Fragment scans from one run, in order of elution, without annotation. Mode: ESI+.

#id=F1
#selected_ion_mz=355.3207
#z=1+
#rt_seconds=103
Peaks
1) 57.034 = 47
2) 58.951 = 18
3) 66.963 = 13
4) 73.021 = 492
5) 75.000 = 17
6) 83.111 = 23
7) 85.040 = 16
8) 90.983 = 776
9) 93.113 = 35
10) 95.007 = 54
11) 96.974 = 10
12) 98.956 = 18
13) 100.995 = 13
14) 121.099 = 15
15) 125.048 = 17
16) 131.116 = 11
17) 136.909 = 13
18) 139.018 = 13
19) 142.917 = 16
20) 158.966 = 15
21) 162.836 = 14
22) 188.188 = 12
23) 193.078 = 16
24) 199.135 = 29
25) 220.952 = 14
26) 225.008 = 16
27) 253.279 = 12
28) 268.905 = 160
29) 273.105 = 25
30) 281.119 = 12
31) 284.993 = 999
32) 285.696 = 15
33) 303.184 = 22
34) 309.137 = 13
35) 319.379 = 13
36) 333.394 = 11
$$$$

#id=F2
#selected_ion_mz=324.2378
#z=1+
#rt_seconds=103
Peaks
1) 56.929 = 329
2) 58.928 = 999
3) 87.081 = 159
4) 96.979 = 81
5) 98.993 = 124
6) 101.089 = 734
7) 112.131 = 79
8) 113.036 = 157
9) 115.134 = 450
10) 129.140 = 93
11) 131.914 = 123
12) 135.134 = 112
13) 138.078 = 110
14) 149.823 = 88
15) 152.853 = 82
16) 166.066 = 91
17) 171.998 = 100
18) 177.941 = 81
19) 183.155 = 184
20) 186.004 = 202
21) 190.020 = 109
22) 211.759 = 146
23) 213.110 = 164
24) 219.155 = 115
25) 221.170 = 88
26) 222.109 = 192
27) 233.047 = 115
28) 237.036 = 137
29) 240.134 = 225
30) 244.739 = 158
31) 251.992 = 118
32) 264.124 = 87
33) 265.018 = 109
34) 289.306 = 97
35) 303.275 = 88
36) 306.160 = 395
$$$$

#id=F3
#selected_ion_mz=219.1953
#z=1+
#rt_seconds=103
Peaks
1) 77.021 = 161
2) 95.122 = 999
3) 105.020 = 152
4) 141.061 = 338
5) 161.147 = 10
6) 201.091 = 13
7) 203.194 = 15
$$$$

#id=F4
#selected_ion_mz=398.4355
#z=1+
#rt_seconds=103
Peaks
1) 54.909 = 105
2) 56.933 = 999
3) 69.017 = 166
4) 73.001 = 155
5) 87.018 = 217
6) 87.868 = 188
7) 117.065 = 236
8) 122.099 = 131
9) 138.142 = 159
10) 159.156 = 121
11) 165.114 = 318
12) 168.093 = 188
13) 171.143 = 187
14) 177.189 = 231
15) 209.217 = 134
16) 210.065 = 192
17) 212.160 = 140
18) 229.942 = 124
19) 233.809 = 102
20) 263.093 = 333
21) 275.261 = 154
22) 278.165 = 102
23) 293.279 = 113
24) 299.195 = 130
25) 304.783 = 118
26) 310.786 = 192
27) 311.212 = 145
28) 326.737 = 137
29) 327.365 = 112
30) 338.196 = 168
31) 344.084 = 114
32) 347.978 = 160
33) 360.924 = 120
34) 363.335 = 140
35) 378.162 = 188
36) 381.179 = 220
$$$$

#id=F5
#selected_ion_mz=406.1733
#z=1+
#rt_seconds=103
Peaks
1) 56.970 = 342
2) 70.990 = 386
3) 73.020 = 264
4) 81.084 = 287
5) 85.036 = 486
6) 86.089 = 217
7) 96.938 = 228
8) 120.965 = 280
9) 135.074 = 530
10) 149.023 = 218
11) 162.876 = 213
12) 163.197 = 400
13) 167.003 = 223
14) 179.116 = 999
15) 192.928 = 327
16) 196.889 = 302
17) 209.790 = 253
18) 222.965 = 935
19) 225.892 = 200
20) 226.813 = 320
21) 228.223 = 242
22) 228.751 = 204
23) 241.047 = 838
24) 244.073 = 519
25) 259.111 = 200
26) 265.228 = 402
27) 274.127 = 205
28) 283.038 = 290
29) 287.022 = 226
30) 299.157 = 325
31) 301.020 = 193
32) 302.914 = 804
33) 314.814 = 187
34) 338.081 = 213
35) 360.121 = 204
36) 372.212 = 187
$$$$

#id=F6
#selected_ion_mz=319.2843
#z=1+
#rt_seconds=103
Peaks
1) 56.913 = 224
2) 91.065 = 294
3) 95.132 = 430
4) 99.026 = 654
5) 107.139 = 269
6) 109.041 = 240
7) 112.939 = 240
8) 114.090 = 122
9) 121.033 = 999
10) 123.153 = 334
11) 129.076 = 134
12) 135.005 = 315
13) 137.131 = 590
14) 145.107 = 226
15) 147.035 = 129
16) 148.842 = 199
17) 151.104 = 120
18) 158.998 = 190
19) 167.066 = 167
20) 191.122 = 315
21) 196.807 = 120
22) 215.905 = 128
23) 224.914 = 470
24) 230.146 = 136
25) 231.219 = 165
26) 240.994 = 380
27) 242.098 = 143
28) 245.165 = 141
29) 245.947 = 196
30) 246.926 = 147
31) 248.294 = 165
32) 249.150 = 177
33) 273.154 = 473
34) 284.228 = 160
35) 299.984 = 130
36) 300.964 = 543
$$$$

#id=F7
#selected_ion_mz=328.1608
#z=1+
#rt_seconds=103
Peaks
1) 56.934 = 22
2) 62.933 = 12
3) 73.012 = 15
4) 90.978 = 12
5) 95.072 = 19
6) 98.982 = 999
7) 100.894 = 12
8) 106.994 = 15
9) 111.103 = 20
10) 123.037 = 13
11) 129.021 = 36
12) 135.093 = 15
13) 152.873 = 17
14) 161.168 = 17
15) 175.006 = 86
16) 176.897 = 63
17) 180.937 = 10
18) 186.959 = 19
19) 208.963 = 10
20) 221.078 = 46
21) 222.070 = 75
22) 225.070 = 56
23) 226.050 = 28
24) 231.050 = 15
25) 239.107 = 52
26) 239.967 = 133
27) 250.942 = 11
28) 255.081 = 11
29) 269.082 = 18
30) 271.076 = 11
31) 283.140 = 10
32) 300.856 = 12
33) 311.054 = 19
$$$$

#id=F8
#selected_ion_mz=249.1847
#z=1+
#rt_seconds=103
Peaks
1) 54.020 = 111
2) 57.026 = 466
3) 59.034 = 999
4) 70.068 = 191
5) 71.060 = 120
6) 78.984 = 345
7) 81.105 = 533
8) 81.994 = 258
9) 86.058 = 164
10) 88.010 = 153
11) 90.878 = 184
12) 101.080 = 848
13) 105.041 = 151
14) 118.054 = 136
15) 118.998 = 184
16) 122.085 = 107
17) 131.122 = 138
18) 134.156 = 196
19) 137.136 = 232
20) 138.043 = 403
21) 145.963 = 114
22) 147.860 = 105
23) 158.878 = 115
24) 161.137 = 280
25) 161.887 = 390
26) 164.053 = 106
27) 167.992 = 368
28) 168.858 = 137
29) 192.007 = 129
30) 193.932 = 320
31) 194.983 = 131
32) 204.056 = 448
33) 205.914 = 432
34) 208.064 = 287
35) 227.081 = 148
36) 232.041 = 700
$$$$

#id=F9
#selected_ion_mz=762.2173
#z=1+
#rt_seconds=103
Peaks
1) 72.968 = 258
2) 90.960 = 210
3) 117.132 = 241
4) 149.009 = 445
5) 166.987 = 262
6) 195.889 = 138
7) 222.933 = 235
8) 225.120 = 617
9) 239.078 = 141
10) 241.009 = 200
11) 284.864 = 171
12) 299.038 = 999
13) 299.795 = 779
14) 301.032 = 865
15) 302.055 = 270
16) 340.930 = 262
17) 356.887 = 552
18) 358.983 = 496
19) 361.034 = 291
20) 361.368 = 210
21) 362.944 = 305
22) 371.143 = 157
23) 416.041 = 167
24) 419.011 = 225
25) 421.671 = 183
26) 432.958 = 138
27) 450.934 = 195
28) 484.664 = 171
29) 505.294 = 358
30) 506.250 = 274
31) 543.686 = 141
32) 627.800 = 146
33) 646.595 = 277
34) 651.803 = 160
35) 655.880 = 176
36) 702.697 = 200
$$$$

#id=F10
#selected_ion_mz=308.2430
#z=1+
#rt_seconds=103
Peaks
1) 54.893 = 47
2) 56.945 = 454
3) 58.964 = 488
4) 73.097 = 35
5) 75.911 = 44
6) 81.009 = 36
7) 89.011 = 80
8) 91.094 = 39
9) 97.103 = 64
10) 100.125 = 51
11) 101.048 = 999
12) 102.035 = 37
13) 109.004 = 43
14) 110.079 = 37
15) 117.101 = 113
16) 120.994 = 151
17) 122.066 = 115
18) 129.089 = 56
19) 133.015 = 41
20) 150.153 = 78
21) 151.088 = 58
22) 152.084 = 39
23) 156.850 = 48
24) 171.104 = 51
25) 185.225 = 37
26) 195.073 = 48
27) 196.193 = 59
28) 210.009 = 36
29) 213.172 = 131
30) 213.871 = 87
31) 214.174 = 46
32) 246.865 = 44
33) 248.808 = 38
34) 290.282 = 50
35) 290.808 = 43
36) 291.251 = 61
$$$$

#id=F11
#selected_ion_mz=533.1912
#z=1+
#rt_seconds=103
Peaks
1) 73.973 = 199
2) 90.928 = 347
3) 148.978 = 598
4) 150.809 = 207
5) 166.792 = 262
6) 167.194 = 267
7) 168.115 = 174
8) 173.088 = 117
9) 212.937 = 149
10) 221.198 = 873
11) 222.109 = 519
12) 222.977 = 834
13) 225.025 = 704
14) 225.827 = 158
15) 227.173 = 401
16) 238.941 = 659
17) 239.936 = 214
18) 240.943 = 999
19) 243.800 = 188
20) 264.869 = 149
21) 280.961 = 176
22) 294.949 = 462
23) 298.796 = 359
24) 299.096 = 221
25) 300.124 = 170
26) 300.978 = 481
27) 321.777 = 167
28) 349.298 = 131
29) 360.721 = 172
30) 366.955 = 140
31) 389.198 = 152
32) 429.018 = 159
33) 450.391 = 124
34) 491.979 = 122
35) 505.154 = 140
36) 517.184 = 123
$$$$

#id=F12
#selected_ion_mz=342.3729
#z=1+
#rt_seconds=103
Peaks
1) 56.951 = 261
2) 70.985 = 189
3) 71.944 = 55
4) 72.977 = 170
5) 81.008 = 74
6) 84.020 = 32
7) 85.032 = 74
8) 88.124 = 32
9) 91.052 = 96
10) 91.963 = 61
11) 99.014 = 999
12) 99.928 = 353
13) 106.844 = 40
14) 122.991 = 38
15) 124.990 = 55
16) 135.142 = 34
17) 141.071 = 56
18) 141.997 = 39
19) 152.020 = 31
20) 155.153 = 41
21) 163.072 = 33
22) 164.995 = 54
23) 168.132 = 38
24) 189.996 = 52
25) 212.202 = 32
26) 214.134 = 61
27) 226.038 = 87
28) 230.148 = 38
29) 243.202 = 31
30) 246.850 = 40
31) 264.237 = 46
32) 270.069 = 42
33) 286.181 = 34
34) 289.268 = 50
35) 324.116 = 77
36) 335.106 = 54
$$$$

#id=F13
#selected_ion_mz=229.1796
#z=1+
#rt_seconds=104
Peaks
1) 54.947 = 90
2) 57.055 = 30
3) 67.068 = 28
4) 69.006 = 182
5) 70.023 = 19
6) 70.951 = 23
7) 73.002 = 32
8) 80.084 = 10
9) 81.103 = 16
10) 83.086 = 42
11) 88.082 = 57
12) 93.049 = 22
13) 95.084 = 43
14) 97.016 = 29
15) 100.076 = 999
16) 100.921 = 22
17) 105.071 = 40
18) 108.076 = 267
19) 109.019 = 24
20) 110.978 = 22
21) 114.086 = 110
22) 115.023 = 79
23) 123.030 = 30
24) 142.062 = 36
25) 145.075 = 12
26) 147.144 = 20
27) 150.974 = 23
28) 156.960 = 12
29) 158.969 = 12
30) 172.960 = 14
31) 182.929 = 12
32) 201.070 = 15
$$$$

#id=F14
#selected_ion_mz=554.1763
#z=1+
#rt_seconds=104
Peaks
1) 72.920 = 124
2) 89.028 = 121
3) 90.921 = 166
4) 149.018 = 147
5) 151.105 = 126
6) 166.964 = 303
7) 169.079 = 242
8) 171.096 = 117
9) 222.157 = 129
10) 223.212 = 843
11) 224.043 = 204
12) 226.111 = 159
13) 226.941 = 602
14) 239.021 = 451
15) 240.134 = 141
16) 241.129 = 999
17) 242.006 = 550
18) 281.058 = 122
19) 286.906 = 151
20) 297.088 = 388
21) 299.100 = 352
22) 300.939 = 286
23) 302.887 = 183
24) 315.012 = 205
25) 352.163 = 125
26) 354.939 = 304
27) 357.096 = 275
28) 359.123 = 130
29) 359.981 = 150
30) 371.165 = 478
31) 372.062 = 162
32) 372.888 = 290
33) 391.138 = 203
34) 411.129 = 118
35) 413.268 = 130
36) 475.769 = 161
$$$$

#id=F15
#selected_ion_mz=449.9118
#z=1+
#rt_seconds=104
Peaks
1) 73.049 = 269
2) 74.958 = 162
3) 91.110 = 147
4) 98.993 = 999
5) 119.983 = 67
6) 132.952 = 92
7) 158.840 = 95
8) 173.131 = 68
9) 179.206 = 219
10) 202.040 = 84
11) 207.007 = 148
12) 208.903 = 420
13) 210.031 = 72
14) 210.753 = 301
15) 211.177 = 319
16) 216.962 = 71
17) 222.965 = 104
18) 226.883 = 121
19) 275.167 = 168
20) 277.172 = 86
21) 284.853 = 157
22) 298.806 = 66
23) 309.977 = 67
24) 320.857 = 277
25) 321.340 = 74
26) 322.863 = 475
27) 330.165 = 149
28) 335.273 = 66
29) 355.070 = 376
30) 355.746 = 86
31) 367.884 = 93
32) 379.230 = 192
33) 381.392 = 128
34) 391.180 = 107
35) 415.115 = 96
36) 432.750 = 238
$$$$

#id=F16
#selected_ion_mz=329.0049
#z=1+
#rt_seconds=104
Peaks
1) 56.919 = 66
2) 69.019 = 63
3) 80.972 = 24
4) 85.969 = 62
5) 90.093 = 28
6) 91.038 = 999
7) 98.933 = 553
8) 111.109 = 55
9) 112.024 = 40
10) 120.971 = 23
11) 137.067 = 57
12) 144.174 = 33
13) 148.812 = 297
14) 149.145 = 365
15) 151.079 = 41
16) 164.960 = 66
17) 167.026 = 36
18) 173.026 = 24
19) 176.894 = 32
20) 184.863 = 24
21) 200.217 = 38
22) 201.212 = 24
23) 213.092 = 25
24) 221.084 = 35
25) 223.136 = 137
26) 227.079 = 51
27) 239.112 = 106
28) 240.739 = 66
29) 241.168 = 150
30) 249.136 = 48
31) 250.233 = 24
32) 266.979 = 82
33) 277.299 = 72
34) 295.209 = 23
35) 311.808 = 43
36) 313.122 = 50
$$$$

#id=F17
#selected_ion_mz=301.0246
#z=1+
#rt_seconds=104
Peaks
1) 57.013 = 147
2) 69.059 = 202
3) 71.101 = 159
4) 81.025 = 142
5) 83.068 = 154
6) 99.014 = 320
7) 106.996 = 164
8) 108.995 = 229
9) 111.024 = 132
10) 113.037 = 442
11) 126.044 = 210
12) 133.068 = 167
13) 139.006 = 123
14) 169.013 = 121
15) 171.048 = 218
16) 187.142 = 164
17) 195.062 = 128
18) 197.102 = 197
19) 199.229 = 170
20) 211.088 = 359
21) 213.110 = 246
22) 214.785 = 250
23) 215.114 = 276
24) 215.959 = 169
25) 223.134 = 182
26) 228.808 = 163
27) 241.776 = 312
28) 242.107 = 999
29) 254.946 = 408
30) 255.308 = 218
31) 259.106 = 172
32) 259.939 = 420
33) 265.029 = 166
34) 266.064 = 251
35) 283.090 = 714
36) 284.842 = 134
$$$$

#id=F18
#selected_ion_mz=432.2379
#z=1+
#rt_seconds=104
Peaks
1) 56.982 = 207
2) 85.079 = 325
3) 86.007 = 68
4) 90.888 = 58
5) 99.019 = 999
6) 107.966 = 41
7) 111.029 = 93
8) 114.120 = 46
9) 119.071 = 507
10) 120.082 = 178
11) 121.098 = 55
12) 128.171 = 77
13) 134.960 = 157
14) 147.054 = 53
15) 148.882 = 352
16) 161.141 = 50
17) 164.933 = 52
18) 172.814 = 41
19) 208.935 = 104
20) 210.820 = 250
21) 222.892 = 38
22) 228.837 = 105
23) 267.714 = 45
24) 287.168 = 69
25) 305.316 = 48
26) 337.002 = 52
27) 347.010 = 83
28) 360.917 = 45
29) 362.697 = 90
30) 363.082 = 123
31) 387.098 = 56
32) 387.955 = 37
33) 396.751 = 110
34) 405.139 = 36
35) 415.057 = 180
36) 416.195 = 38
$$$$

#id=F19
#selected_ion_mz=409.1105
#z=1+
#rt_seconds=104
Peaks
1) 87.077 = 161
2) 101.086 = 193
3) 113.045 = 136
4) 115.054 = 133
5) 116.013 = 112
6) 125.109 = 159
7) 147.009 = 186
8) 157.954 = 185
9) 174.089 = 142
10) 182.206 = 162
11) 198.157 = 114
12) 203.215 = 94
13) 228.824 = 605
14) 229.849 = 610
15) 238.879 = 121
16) 247.748 = 164
17) 252.811 = 116
18) 254.185 = 98
19) 269.009 = 178
20) 271.051 = 108
21) 271.874 = 999
22) 272.266 = 278
23) 286.755 = 171
24) 293.895 = 203
25) 301.012 = 110
26) 302.074 = 112
27) 306.925 = 284
28) 309.320 = 168
29) 309.881 = 239
30) 312.135 = 130
31) 313.666 = 165
32) 327.712 = 157
33) 344.204 = 99
34) 347.069 = 132
35) 375.026 = 204
36) 381.945 = 105
$$$$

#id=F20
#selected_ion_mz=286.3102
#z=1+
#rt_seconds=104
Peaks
1) 42.911 = 170
2) 56.994 = 902
3) 71.065 = 444
4) 83.025 = 367
5) 85.072 = 561
6) 85.953 = 199
7) 88.074 = 472
8) 96.998 = 246
9) 98.949 = 502
10) 125.057 = 350
11) 127.146 = 300
12) 135.030 = 197
13) 142.110 = 461
14) 143.889 = 292
15) 144.999 = 416
16) 149.166 = 190
17) 152.940 = 387
18) 160.932 = 676
19) 162.934 = 896
20) 171.036 = 607
21) 176.091 = 206
22) 179.214 = 355
23) 194.949 = 239
24) 205.231 = 231
25) 214.035 = 374
26) 215.071 = 225
27) 216.959 = 336
28) 219.006 = 999
29) 233.150 = 503
30) 241.055 = 214
31) 243.999 = 215
32) 244.922 = 623
33) 262.856 = 322
34) 268.015 = 235
35) 269.026 = 390
36) 272.174 = 322
$$$$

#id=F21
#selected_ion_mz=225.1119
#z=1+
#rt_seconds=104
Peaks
1) 54.915 = 546
2) 55.956 = 120
3) 56.976 = 83
4) 64.988 = 23
5) 69.020 = 62
6) 71.066 = 18
7) 79.073 = 186
8) 80.060 = 42
9) 81.056 = 209
10) 82.064 = 177
11) 82.972 = 86
12) 84.035 = 19
13) 85.044 = 999
14) 90.952 = 96
15) 93.063 = 32
16) 95.133 = 58
17) 96.082 = 36
18) 97.054 = 35
19) 99.977 = 23
20) 102.947 = 194
21) 104.985 = 67
22) 106.025 = 90
23) 107.081 = 423
24) 120.082 = 440
25) 121.049 = 46
26) 124.028 = 31
27) 124.933 = 33
28) 128.043 = 24
29) 129.979 = 19
30) 144.165 = 31
31) 152.860 = 31
32) 181.157 = 44
33) 183.027 = 44
34) 198.199 = 46
35) 208.189 = 30
36) 210.103 = 38
$$$$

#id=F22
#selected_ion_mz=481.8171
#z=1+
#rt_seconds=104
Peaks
1) 63.082 = 82
2) 83.007 = 87
3) 91.023 = 201
4) 98.979 = 126
5) 132.970 = 138
6) 162.924 = 191
7) 174.898 = 113
8) 190.820 = 102
9) 211.903 = 62
10) 241.099 = 83
11) 268.223 = 62
12) 276.082 = 74
13) 277.946 = 124
14) 284.893 = 78
15) 302.116 = 72
16) 314.007 = 93
17) 351.989 = 105
18) 358.909 = 64
19) 359.324 = 89
20) 370.757 = 68
21) 371.777 = 60
22) 374.445 = 87
23) 389.858 = 303
24) 394.700 = 78
25) 407.215 = 98
26) 407.928 = 999
27) 415.083 = 180
28) 420.245 = 195
29) 425.947 = 419
30) 426.400 = 117
31) 435.823 = 63
32) 438.413 = 104
33) 444.292 = 155
34) 453.262 = 72
35) 453.796 = 58
36) 464.156 = 200
$$$$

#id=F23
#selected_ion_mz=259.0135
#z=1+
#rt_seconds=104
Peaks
1) 44.917 = 260
2) 56.956 = 500
3) 59.064 = 127
4) 71.013 = 169
5) 80.967 = 127
6) 82.934 = 150
7) 85.020 = 177
8) 85.990 = 187
9) 95.120 = 243
10) 98.989 = 422
11) 101.032 = 478
12) 105.120 = 174
13) 109.022 = 124
14) 110.941 = 461
15) 114.124 = 182
16) 121.046 = 126
17) 128.999 = 363
18) 129.950 = 130
19) 137.074 = 289
20) 139.021 = 186
21) 147.075 = 339
22) 149.176 = 161
23) 151.078 = 172
24) 158.977 = 750
25) 160.927 = 288
26) 166.815 = 239
27) 174.991 = 334
28) 182.964 = 153
29) 184.955 = 186
30) 196.981 = 296
31) 199.146 = 171
32) 213.083 = 393
33) 214.944 = 999
34) 217.124 = 317
35) 230.901 = 123
36) 240.991 = 152
$$$$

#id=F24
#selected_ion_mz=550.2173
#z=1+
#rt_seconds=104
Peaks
1) 72.972 = 126
2) 90.887 = 131
3) 149.015 = 210
4) 150.022 = 189
5) 150.944 = 195
6) 167.011 = 300
7) 168.008 = 114
8) 169.107 = 182
9) 221.043 = 814
10) 222.108 = 616
11) 222.977 = 368
12) 224.112 = 283
13) 224.967 = 340
14) 225.957 = 178
15) 226.963 = 279
16) 227.984 = 121
17) 229.027 = 188
18) 239.108 = 999
19) 240.044 = 667
20) 241.023 = 760
21) 241.950 = 639
22) 295.932 = 182
23) 296.297 = 99
24) 297.129 = 236
25) 297.962 = 149
26) 299.945 = 288
27) 300.927 = 358
28) 302.083 = 262
29) 355.308 = 188
30) 356.005 = 190
31) 357.040 = 91
32) 370.185 = 245
33) 371.228 = 389
34) 372.035 = 505
35) 425.069 = 112
36) 535.405 = 190
$$$$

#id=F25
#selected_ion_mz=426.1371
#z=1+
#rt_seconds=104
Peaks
1) 58.999 = 32
2) 71.029 = 41
3) 100.030 = 47
4) 101.057 = 103
5) 111.023 = 31
6) 113.075 = 23
7) 143.077 = 22
8) 148.985 = 23
9) 163.974 = 50
10) 177.822 = 23
11) 182.153 = 38
12) 209.001 = 21
13) 210.032 = 31
14) 228.964 = 999
15) 230.973 = 30
16) 237.184 = 22
17) 247.114 = 27
18) 248.868 = 31
19) 259.112 = 46
20) 270.981 = 919
21) 285.071 = 21
22) 288.833 = 86
23) 289.756 = 21
24) 290.778 = 33
25) 326.284 = 32
26) 329.704 = 25
27) 331.958 = 22
28) 336.260 = 21
29) 339.802 = 31
30) 349.183 = 273
31) 353.128 = 21
32) 353.926 = 23
33) 370.008 = 24
34) 380.983 = 21
35) 385.945 = 38
36) 403.804 = 37
$$$$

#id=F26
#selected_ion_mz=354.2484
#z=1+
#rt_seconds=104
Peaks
1) 59.018 = 507
2) 71.914 = 82
3) 72.925 = 39
4) 82.977 = 39
5) 84.988 = 75
6) 86.965 = 999
7) 87.939 = 84
8) 94.947 = 65
9) 98.124 = 77
10) 98.949 = 79
11) 99.961 = 77
12) 101.061 = 149
13) 103.025 = 324
14) 105.903 = 63
15) 117.007 = 97
16) 121.086 = 41
17) 122.917 = 66
18) 133.126 = 47
19) 171.170 = 47
20) 181.201 = 37
21) 199.208 = 119
22) 207.955 = 40
23) 209.999 = 119
24) 220.080 = 78
25) 230.821 = 60
26) 231.172 = 77
27) 232.923 = 44
28) 236.147 = 75
29) 251.979 = 115
30) 272.137 = 59
31) 278.292 = 42
32) 293.913 = 88
33) 295.023 = 56
34) 316.079 = 41
35) 320.130 = 91
36) 336.238 = 171
$$$$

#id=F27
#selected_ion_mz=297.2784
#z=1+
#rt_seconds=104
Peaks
1) 55.005 = 542
2) 56.927 = 283
3) 68.976 = 109
4) 72.957 = 331
5) 74.067 = 48
6) 74.938 = 46
7) 79.052 = 70
8) 81.002 = 314
9) 83.050 = 115
10) 91.028 = 281
11) 92.076 = 53
12) 95.090 = 66
13) 96.922 = 167
14) 99.057 = 66
15) 107.036 = 35
16) 109.060 = 57
17) 111.091 = 37
18) 121.151 = 92
19) 123.053 = 46
20) 125.132 = 38
21) 133.115 = 62
22) 135.124 = 61
23) 139.121 = 67
24) 177.205 = 35
25) 209.090 = 43
26) 225.064 = 541
27) 226.053 = 206
28) 226.927 = 999
29) 228.077 = 44
30) 228.990 = 282
31) 241.063 = 62
32) 267.030 = 87
33) 279.149 = 50
34) 281.005 = 203
35) 282.781 = 79
36) 283.106 = 201
$$$$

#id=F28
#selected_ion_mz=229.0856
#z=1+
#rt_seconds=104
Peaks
1) 54.913 = 71
2) 57.060 = 19
3) 69.088 = 160
4) 70.044 = 13
5) 83.046 = 36
6) 88.059 = 41
7) 95.057 = 20
8) 97.041 = 10
9) 100.081 = 999
10) 104.934 = 20
11) 108.071 = 124
12) 109.078 = 13
13) 114.067 = 106
14) 115.084 = 85
15) 123.034 = 16
16) 142.032 = 19
17) 147.052 = 16
18) 150.934 = 28
19) 159.039 = 17
20) 173.064 = 19
$$$$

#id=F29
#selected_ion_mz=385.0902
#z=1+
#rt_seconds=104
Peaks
1) 72.989 = 143
2) 73.876 = 77
3) 90.987 = 135
4) 98.980 = 87
5) 149.014 = 189
6) 151.043 = 110
7) 161.817 = 91
8) 162.178 = 104
9) 163.078 = 73
10) 166.887 = 140
11) 169.042 = 85
12) 172.119 = 69
13) 173.998 = 91
14) 218.031 = 82
15) 219.060 = 81
16) 219.928 = 63
17) 220.992 = 210
18) 221.900 = 115
19) 222.915 = 200
20) 224.990 = 416
21) 225.823 = 141
22) 226.135 = 178
23) 227.031 = 999
24) 229.006 = 99
25) 238.899 = 103
26) 241.065 = 223
27) 245.842 = 178
28) 246.215 = 170
29) 263.877 = 102
30) 280.982 = 72
31) 297.188 = 217
32) 298.028 = 169
33) 298.882 = 132
34) 299.314 = 106
35) 300.838 = 159
36) 301.825 = 66
$$$$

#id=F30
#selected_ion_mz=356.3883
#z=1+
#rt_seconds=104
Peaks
1) 56.950 = 402
2) 59.060 = 52
3) 73.053 = 999
4) 73.992 = 306
5) 82.041 = 40
6) 85.111 = 150
7) 86.958 = 95
8) 90.987 = 875
9) 91.972 = 139
10) 94.934 = 42
11) 98.852 = 62
12) 100.030 = 119
13) 114.051 = 122
14) 155.145 = 52
15) 161.050 = 226
16) 164.949 = 83
17) 176.032 = 125
18) 176.891 = 63
19) 177.217 = 89
20) 181.836 = 84
21) 192.977 = 62
22) 209.175 = 67
23) 210.175 = 40
24) 211.906 = 63
25) 213.139 = 53
26) 227.098 = 96
27) 249.059 = 134
28) 252.961 = 81
29) 267.929 = 42
30) 269.115 = 90
31) 285.133 = 339
32) 286.013 = 878
33) 302.753 = 73
34) 305.134 = 63
35) 337.813 = 96
36) 338.128 = 71
$$$$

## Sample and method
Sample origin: Homo sapiens
Acquired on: Orbitrap Eclipse
Run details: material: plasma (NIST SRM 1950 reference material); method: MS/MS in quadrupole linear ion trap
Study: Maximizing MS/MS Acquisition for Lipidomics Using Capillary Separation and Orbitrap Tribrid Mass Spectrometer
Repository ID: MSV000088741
